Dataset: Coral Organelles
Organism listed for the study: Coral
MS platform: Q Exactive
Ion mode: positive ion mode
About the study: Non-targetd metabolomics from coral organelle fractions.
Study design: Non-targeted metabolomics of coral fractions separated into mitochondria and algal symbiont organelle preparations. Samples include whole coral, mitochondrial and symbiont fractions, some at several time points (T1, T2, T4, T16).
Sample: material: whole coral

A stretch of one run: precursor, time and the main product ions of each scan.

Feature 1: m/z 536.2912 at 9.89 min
536.2908;6
132.1019;20
104.1070;100
86.0965;4

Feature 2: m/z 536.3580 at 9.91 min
536.3587;80
132.1020;20
104.1070;100
86.0966;4

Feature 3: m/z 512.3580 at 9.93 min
512.3582;83
132.1019;20
104.1070;100

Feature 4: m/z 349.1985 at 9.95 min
349.1936;100
291.1571;5
197.0782;4
179.1440;5
159.1167;6
123.0804;8
123.0415;6
119.0855;6
95.0856;10
81.0700;7

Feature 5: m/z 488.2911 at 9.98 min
488.2908;15
132.1019;20
104.1070;100

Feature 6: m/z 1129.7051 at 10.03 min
562.3741;100
132.1019;14
104.1070;69

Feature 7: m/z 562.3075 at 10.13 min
132.1019;20
104.1070;100

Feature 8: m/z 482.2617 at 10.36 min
184.0730;13
124.9995;7
104.1068;100
86.0964;11

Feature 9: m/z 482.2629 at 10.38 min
184.0734;16
124.9998;7
104.1070;100
86.0965;11

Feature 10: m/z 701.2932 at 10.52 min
365.1356;100
359.1468;94
342.1439;5
195.1001;4
193.0828;6
181.0841;7
163.0733;4
137.0578;8
123.0416;22

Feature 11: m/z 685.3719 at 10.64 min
685.3651;100
667.3610;17
653.3392;6
635.3353;13
609.3513;5
607.3406;14
591.3425;5
575.3092;7
531.3226;7
123.0420;7

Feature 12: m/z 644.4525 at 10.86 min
644.4525;74
178.1074;5
132.1019;22
104.1070;100
86.0965;4

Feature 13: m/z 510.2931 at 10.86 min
510.2935;51
449.2406;100
167.9798;49
124.9375;11

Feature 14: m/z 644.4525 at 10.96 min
644.4525;72
132.1019;21
104.1070;100
86.0965;5

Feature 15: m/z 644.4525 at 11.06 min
644.4525;73
132.1020;19
104.1071;100
86.0965;4

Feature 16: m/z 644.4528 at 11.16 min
644.4523;71
132.1020;20
104.1070;100

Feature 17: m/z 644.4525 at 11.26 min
644.4522;83
132.1020;20
104.1070;100
86.0965;5

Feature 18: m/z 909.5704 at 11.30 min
909.5701;100
891.5601;2
849.5489;12
831.5404;2
501.2465;14
473.2518;7
459.3080;44
441.2254;7
431.3137;6
399.2122;2

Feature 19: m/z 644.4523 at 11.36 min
644.4524;76
132.1020;21
104.1071;100

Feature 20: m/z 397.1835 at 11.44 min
397.1810;91
323.1449;14
267.1200;20
237.1101;49
209.0787;100
207.0994;16
193.0834;18
179.0672;9
137.0577;14
123.0416;39

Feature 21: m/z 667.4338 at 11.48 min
667.4343;100
637.4227;53
635.4057;10
608.3668;2
607.4097;7
455.2951;4
441.2766;17
439.2609;7
311.2960;3
123.0417;3

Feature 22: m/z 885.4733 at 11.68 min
817.4865;100
583.2847;5
543.2934;15
515.2619;19
299.0715;6
243.0845;6

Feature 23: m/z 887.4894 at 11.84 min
819.5021;100
543.2903;10
517.2767;25
123.0417;5
85.0286;4

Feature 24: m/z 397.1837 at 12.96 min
397.1808;90
267.1209;28
237.1099;54
209.0786;100
207.0995;22
193.0837;34
179.0679;11
137.0573;23
123.0417;57
121.0624;12

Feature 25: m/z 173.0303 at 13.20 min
150.0143;100
149.9405;8
132.0036;17
122.0193;59
99.0033;11

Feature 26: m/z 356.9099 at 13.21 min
288.9220;28
220.9346;80
90.9767;100

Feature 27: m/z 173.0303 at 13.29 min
150.0142;100
149.9404;7
132.0035;17
122.0192;59
99.0033;11

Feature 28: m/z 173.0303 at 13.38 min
150.0143;100
149.9405;9
132.0036;15
122.0193;57
99.0033;11
